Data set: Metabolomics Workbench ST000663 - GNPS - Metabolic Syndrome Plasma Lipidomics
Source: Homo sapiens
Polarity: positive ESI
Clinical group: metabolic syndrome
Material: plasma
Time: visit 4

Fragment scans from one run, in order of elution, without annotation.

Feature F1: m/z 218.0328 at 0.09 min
98.970 : 100
158.004 : 25
139.993 : 21
158.987 : 16
159.025 : 8
176.996 : 6
200.014 : 6
116.981 : 5
201.098 : 5
56.964 : 4

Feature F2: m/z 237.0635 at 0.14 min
98.976 : 100
158.997 : 65
159.032 : 24
177.006 : 21
116.969 : 14
195.036 : 12
219.052 : 11
116.985 : 9
177.042 : 7
99.007 : 4

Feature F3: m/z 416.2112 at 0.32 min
399.166 : 100
345.989 : 49
103.035 : 44
191.079 : 35
399.201 : 33
353.165 : 30
398.094 : 19
363.004 : 18
323.139 : 17
59.049 : 17

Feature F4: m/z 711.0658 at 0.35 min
338.050 : 100
499.055 : 93
444.056 : 78
497.058 : 76
446.056 : 61
391.053 : 60
336.052 : 58
340.047 : 43
285.047 : 37
393.048 : 30

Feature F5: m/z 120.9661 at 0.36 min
120.966 : 100
61.042 : 33
79.993 : 25
61.067 : 19
67.989 : 5
61.052 : 5

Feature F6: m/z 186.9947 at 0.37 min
112.897 : 100
104.994 : 98
186.997 : 26
80.949 : 2
105.022 : 2

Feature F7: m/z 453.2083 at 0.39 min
453.207 : 100
114.893 : 22
294.874 : 17
354.970 : 12
112.896 : 6
296.869 : 6
136.939 : 6
393.067 : 5
414.938 : 5
272.825 : 4

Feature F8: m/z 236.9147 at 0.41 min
138.938 : 100
136.941 : 58
236.915 : 13
96.923 : 4

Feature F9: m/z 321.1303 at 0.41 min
321.128 : 100
138.938 : 57
140.936 : 23
220.941 : 18
222.986 : 13
222.937 : 10
238.919 : 9
112.894 : 9
238.878 : 8
136.941 : 6

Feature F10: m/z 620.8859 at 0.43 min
620.886 : 100
292.876 : 97
112.894 : 54
522.924 : 52
464.778 : 49
136.940 : 43
522.756 : 34
294.873 : 32
234.915 : 29
318.920 : 27

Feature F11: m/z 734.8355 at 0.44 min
292.875 : 100
472.850 : 52
456.882 : 51
734.827 : 43
112.896 : 43
316.918 : 34
554.856 : 30
674.710 : 25
234.920 : 20
276.904 : 16

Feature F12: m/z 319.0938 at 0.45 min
319.095 : 100
138.939 : 54
136.940 : 32
220.942 : 23
236.913 : 17
218.942 : 10
274.906 : 7
94.931 : 4
234.919 : 3
176.936 : 2

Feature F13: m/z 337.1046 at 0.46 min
337.104 : 100
236.921 : 20
96.920 : 13
194.898 : 13
238.909 : 13
138.943 : 10
136.947 : 9
178.869 : 8
254.910 : 8
238.929 : 8

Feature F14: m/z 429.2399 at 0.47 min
369.001 : 100
429.243 : 11
331.052 : 9
325.011 : 7
166.949 : 6
218.936 : 5
354.982 : 4
390.984 : 4
114.899 : 4
369.088 : 3

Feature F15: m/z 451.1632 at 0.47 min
390.989 : 100
368.862 : 66
331.131 : 60
412.959 : 37
395.097 : 34
112.895 : 29
114.892 : 24
433.143 : 22
376.927 : 20
352.877 : 20

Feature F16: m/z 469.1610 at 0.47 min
469.158 : 100
408.956 : 42
406.952 : 31
452.161 : 18
371.090 : 18
114.896 : 15
424.973 : 14
353.098 : 10
452.183 : 9
136.944 : 6

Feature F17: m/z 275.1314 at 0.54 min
230.073 : 100
167.072 : 24
275.134 : 19
256.969 : 7
180.087 : 4
98.976 : 4
202.044 : 2
201.032 : 2
194.098 : 2
118.065 : 1

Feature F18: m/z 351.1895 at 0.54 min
351.192 : 100
333.195 : 7
112.898 : 6
186.993 : 5
143.007 : 3
278.169 : 2

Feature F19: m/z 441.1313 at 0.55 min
441.130 : 100
380.962 : 18
112.898 : 13
380.941 : 12
260.957 : 5

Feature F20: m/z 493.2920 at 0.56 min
493.287 : 100
394.914 : 34
433.142 : 26
364.184 : 21
476.303 : 16
346.023 : 15
432.934 : 12
411.126 : 11
364.198 : 11
131.073 : 9

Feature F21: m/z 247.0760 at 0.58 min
91.057 : 100
155.018 : 51
65.044 : 26
139.022 : 8
119.061 : 7
109.065 : 5
173.099 : 4
107.086 : 2

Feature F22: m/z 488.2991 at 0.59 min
488.299 : 100
74.099 : 43
428.011 : 22
119.087 : 11
471.162 : 10
119.096 : 5

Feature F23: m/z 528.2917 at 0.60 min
415.213 : 100
119.086 : 50
281.141 : 23
454.166 : 18
493.372 : 15
135.079 : 14
453.164 : 13
114.071 : 7
454.186 : 5
394.087 : 5

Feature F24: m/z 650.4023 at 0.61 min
415.212 : 100
219.175 : 70
650.406 : 50
119.085 : 25
432.242 : 25
454.178 : 24
437.203 : 9
135.079 : 7
236.170 : 5
454.161 : 3

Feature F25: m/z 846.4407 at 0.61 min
415.211 : 100
432.238 : 42
846.439 : 15
119.087 : 14
281.139 : 10
135.081 : 4
295.118 : 3
397.200 : 2
413.883 : 1

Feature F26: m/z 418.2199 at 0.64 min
418.218 : 100
119.087 : 87
120.090 : 77
121.094 : 16
119.049 : 8
401.175 : 7
136.085 : 6
383.158 : 5
401.154 : 5
122.098 : 5

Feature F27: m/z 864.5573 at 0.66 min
415.205 : 100
432.236 : 63
449.274 : 45
453.163 : 37
416.214 : 35
454.187 : 34
434.245 : 32
417.230 : 15
454.166 : 12
417.209 : 11

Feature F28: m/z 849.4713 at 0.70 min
416.215 : 100
417.218 : 98
415.211 : 51
434.244 : 45
433.242 : 45
418.220 : 43
432.237 : 23
435.246 : 20
119.086 : 19
120.090 : 10

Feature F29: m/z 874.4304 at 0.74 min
460.268 : 100
415.209 : 44
443.205 : 35
453.167 : 15
874.424 : 14
432.237 : 13
119.087 : 10
281.139 : 3
458.811 : 3
397.213 : 2

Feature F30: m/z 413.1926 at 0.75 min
133.066 : 100
279.120 : 62
413.196 : 53
263.126 : 37
227.113 : 10
354.948 : 9
395.174 : 3
83.051 : 3
119.086 : 3

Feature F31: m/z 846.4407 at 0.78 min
415.211 : 100
432.238 : 32
846.438 : 11
119.087 : 10
281.138 : 7
135.081 : 3
397.200 : 2
295.117 : 2

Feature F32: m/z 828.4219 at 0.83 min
414.229 : 100
397.199 : 73
415.211 : 36
263.127 : 33
828.434 : 25
119.086 : 17
432.237 : 14
437.198 : 4
768.279 : 4
261.113 : 3

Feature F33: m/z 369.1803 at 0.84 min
313.120 : 100
83.053 : 12
257.054 : 10
175.018 : 7
227.048 : 5
352.201 : 3
309.231 : 3
219.093 : 3
121.063 : 3
133.076 : 2

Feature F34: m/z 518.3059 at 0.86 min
415.212 : 100
501.286 : 56
518.313 : 54
119.087 : 48
135.080 : 17
281.138 : 9
455.311 : 6
184.073 : 5
129.054 : 4
199.115 : 4

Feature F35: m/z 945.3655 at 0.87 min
531.164 : 100
945.371 : 14
453.162 : 12
475.144 : 4
529.215 : 4
531.267 : 3
531.316 : 3
533.148 : 2
531.103 : 2
530.212 : 2

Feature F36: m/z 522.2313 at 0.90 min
449.149 : 100
393.086 : 43
522.237 : 13
337.023 : 11
260.998 : 8
505.207 : 4
466.183 : 2
163.020 : 2

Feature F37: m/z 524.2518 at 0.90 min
451.165 : 100
395.102 : 22
331.132 : 16
433.152 : 10
524.253 : 9
387.195 : 9
377.093 : 8
507.225 : 5
175.016 : 2
339.045 : 2

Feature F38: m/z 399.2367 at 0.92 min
119.086 : 100
235.148 : 34
338.969 : 23
220.125 : 13
256.964 : 12
199.072 : 11
279.124 : 7
147.085 : 5
299.170 : 5
253.160 : 5

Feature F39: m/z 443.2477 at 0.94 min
443.253 : 100
59.062 : 34
147.117 : 15
119.087 : 10
389.349 : 10
120.089 : 6
323.187 : 5
322.995 : 5
135.085 : 4
357.024 : 3

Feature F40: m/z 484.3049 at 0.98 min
484.302 : 100
88.113 : 59
431.351 : 38
467.375 : 27
403.355 : 27
413.342 : 27
449.366 : 23
389.335 : 10
100.113 : 6
291.237 : 5

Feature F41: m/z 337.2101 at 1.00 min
337.215 : 100
133.064 : 16
187.112 : 15
319.259 : 8
159.118 : 5
216.949 : 4
214.956 : 3
119.090 : 3
234.964 : 2
174.941 : 2

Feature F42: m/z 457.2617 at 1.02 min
161.132 : 100
337.208 : 39
397.230 : 33
119.089 : 15
133.100 : 14
333.300 : 13
59.062 : 12
256.963 : 11
59.069 : 4
91.056 : 3

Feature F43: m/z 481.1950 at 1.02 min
481.202 : 100
300.988 : 9
421.184 : 7
195.035 : 5
425.099 : 5
421.119 : 5
223.066 : 3
173.097 : 3
322.973 : 2

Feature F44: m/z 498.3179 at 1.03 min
498.320 : 100
102.130 : 42
481.189 : 23
277.216 : 14
100.115 : 14
481.170 : 11
445.326 : 11
463.348 : 10
316.921 : 9
372.966 : 8

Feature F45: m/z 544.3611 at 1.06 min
88.114 : 100
184.073 : 70
526.318 : 35
185.077 : 27
186.076 : 18
104.107 : 14
263.125 : 10
124.998 : 5
119.088 : 5
473.367 : 4

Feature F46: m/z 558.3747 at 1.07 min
558.372 : 100
102.130 : 32
523.365 : 5
541.318 : 4
499.214 : 4
498.199 : 4
347.210 : 3
540.357 : 3
135.078 : 2
100.114 : 2

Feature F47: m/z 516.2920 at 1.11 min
457.232 : 100
481.289 : 47
499.263 : 39
499.302 : 30
453.291 : 28
397.200 : 21
59.064 : 19
415.204 : 18
119.030 : 17
119.084 : 13

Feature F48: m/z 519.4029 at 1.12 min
184.074 : 100
501.314 : 61
519.402 : 27
104.109 : 26
185.075 : 24
501.402 : 17
416.215 : 15
398.982 : 12
502.289 : 9
484.310 : 9

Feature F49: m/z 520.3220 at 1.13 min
184.074 : 100
503.230 : 19
125.002 : 4
397.204 : 4
502.326 : 4
86.096 : 3
447.173 : 3
119.084 : 2
184.119 : 1
502.366 : 1

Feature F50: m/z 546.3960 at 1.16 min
184.073 : 100
185.077 : 53
186.077 : 36
537.862 : 20
124.999 : 20
529.361 : 20
89.066 : 13
177.108 : 13
529.387 : 13
133.088 : 11

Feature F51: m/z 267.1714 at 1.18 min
98.985 : 100
155.046 : 38
211.111 : 35
267.170 : 23
80.976 : 8
147.014 : 2

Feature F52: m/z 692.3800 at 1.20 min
397.201 : 100
279.159 : 96
149.023 : 34
205.086 : 26
263.127 : 24
692.377 : 6
414.226 : 6
296.184 : 6
119.086 : 4
207.101 : 4

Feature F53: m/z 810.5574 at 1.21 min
810.553 : 100
397.200 : 79
793.527 : 12
263.127 : 9
414.227 : 3
291.230 : 3
133.086 : 2
207.100 : 2
119.086 : 2
177.113 : 1

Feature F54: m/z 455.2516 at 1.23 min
455.251 : 100
59.063 : 77
119.089 : 10
334.848 : 5
119.079 : 3
133.063 : 1

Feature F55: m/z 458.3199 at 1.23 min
458.320 : 100
377.337 : 23
291.235 : 20
441.233 : 19
449.806 : 19
119.088 : 12
423.346 : 10
405.336 : 10
315.182 : 9
85.103 : 9

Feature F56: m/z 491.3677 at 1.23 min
184.073 : 100
482.785 : 59
435.217 : 56
345.197 : 50
427.362 : 42
331.220 : 37
473.391 : 29
104.109 : 27
473.363 : 22
223.127 : 20

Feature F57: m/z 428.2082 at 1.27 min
133.066 : 100
411.178 : 88
428.211 : 9
263.130 : 7
88.120 : 5
105.068 : 5
88.110 : 2

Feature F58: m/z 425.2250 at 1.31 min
133.066 : 100
291.158 : 63
425.224 : 14
184.075 : 14
177.128 : 14
135.083 : 12
99.046 : 10
86.032 : 10
135.077 : 8
85.028 : 6

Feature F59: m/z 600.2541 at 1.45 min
600.259 : 100
479.192 : 16
59.063 : 14
540.240 : 6
542.341 : 1
539.131 : 1
497.204 : 1

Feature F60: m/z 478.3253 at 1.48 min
337.273 : 100
460.281 : 34
306.277 : 9
417.243 : 5
263.238 : 4
173.023 : 3
437.178 : 3
434.258 : 2
62.062 : 2
336.196 : 2
